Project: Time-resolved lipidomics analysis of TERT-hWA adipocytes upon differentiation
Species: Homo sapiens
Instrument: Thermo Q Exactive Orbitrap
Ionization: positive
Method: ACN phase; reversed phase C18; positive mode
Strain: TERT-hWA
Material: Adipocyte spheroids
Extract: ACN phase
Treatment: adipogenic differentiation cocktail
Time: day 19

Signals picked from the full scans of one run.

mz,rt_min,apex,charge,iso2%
381.341,24.39,5.3e4,-,-
606.788,24.39,5.2e4,-,-
367.210,24.43,4.7e4,-,-
631.810,24.43,4.7e4,-,-
341.267,24.48,4.8e4,-,-
371.101,24.48,4.1e4,-,-
385.293,24.52,4.3e4,-,-
750.560,24.57,5.5e4,-,-
344.186,24.57,4.8e4,-,-
974.815,24.57,4.7e4,-,-
305.172,24.57,4.6e4,-,-
329.230,24.61,5.6e4,-,-
289.178,24.61,5.4e4,-,-
332.916,24.61,5.2e4,-,-
387.136,24.65,4.4e4,-,-
353.194,24.70,5.0e4,-,-
350.218,24.70,4.3e4,-,-
369.298,24.74,5.3e4,-,-
845.800,24.74,4.6e4,-,-
427.246,24.79,5.0e4,-,-
531.478,24.83,4.8e4,-,-
555.178,24.83,4.8e4,-,-
304.213,24.83,4.5e4,-,-
374.327,24.87,5.8e4,-,-
300.254,24.87,4.9e4,-,-
283.973,24.87,4.3e4,-,-
303.985,24.87,4.2e4,-,-
381.341,24.92,5.9e4,-,-
432.920,24.92,4.8e4,-,-
276.262,24.92,4.8e4,-,-
334.295,24.92,4.5e4,-,-
357.204,24.92,4.4e4,-,-
556.945,24.96,5.3e4,-,-
563.822,24.96,5.1e4,-,-
402.358,25.01,5.2e4,-,-
310.223,25.05,6.7e4,-,-
257.175,25.05,5.2e4,-,-
585.477,25.05,4.8e4,-,-
478.928,25.10,5.2e4,-,-
538.164,25.14,6.2e4,-,-
341.094,25.18,6.2e4,-,-
601.473,25.18,5.3e4,-,-
267.232,25.27,5.3e4,-,-
291.157,25.27,5.3e4,-,-
399.178,25.27,5.0e4,-,-
371.102,25.27,4.9e4,-,-
488.957,25.32,9.3e4,-,-
536.804,25.32,5.8e4,-,-
316.212,25.32,5.2e4,-,-
297.206,25.32,4.6e4,-,-
286.275,25.32,4.4e4,-,-
274.172,25.36,6.9e4,-,-
886.769,25.36,6.6e4,-,-
279.194,25.36,5.3e4,-,-
646.461,25.36,4.3e4,-,-
429.320,25.41,6.1e4,-,-
329.230,25.41,5.9e4,-,-
355.282,25.45,7.3e4,-,-
448.351,25.45,5.5e4,-,-
322.223,25.45,5.4e4,-,-
568.325,25.49,5.1e4,-,-
286.165,25.49,4.9e4,-,-
638.658,25.49,4.6e4,-,-
405.264,25.49,4.6e4,-,-
606.788,25.49,4.3e4,-,-
594.603,25.54,5.0e4,-,-
336.239,25.54,4.2e4,-,-
309.284,25.58,5.4e4,-,-
307.189,25.58,4.5e4,-,-
257.212,25.58,4.2e4,-,-
631.810,25.63,5.3e4,-,-
291.194,25.63,4.8e4,-,-
337.163,25.67,7.0e4,-,-
563.823,25.67,4.7e4,-,-
385.293,25.67,4.4e4,-,-
462.147,25.72,1.1e5,-,-
628.194,25.76,5.2e4,-,-
391.258,25.76,4.5e4,-,-
327.382,25.80,5.7e4,-,-
276.145,25.80,5.2e4,-,-
886.769,25.80,4.8e4,-,-
328.249,25.85,5.7e4,-,-
460.306,25.85,5.3e4,-,-
380.229,25.85,4.9e4,-,-
571.437,25.85,4.7e4,-,-
330.264,25.89,6.2e4,-,-
344.105,25.94,1.2e5,-,-
310.913,25.94,5.3e4,-,-
300.254,25.94,4.8e4,-,-
369.298,25.94,4.4e4,-,-
638.657,25.98,5.7e4,-,-
310.201,26.03,6.3e4,-,-
906.828,26.03,5.0e4,-,-
357.920,26.03,4.8e4,-,-
524.396,26.07,5.3e4,-,-
253.121,26.07,4.6e4,-,-
281.211,26.07,4.2e4,-,-
556.945,26.11,5.4e4,-,-
300.217,26.11,5.3e4,-,-
456.231,26.16,5.9e4,-,-
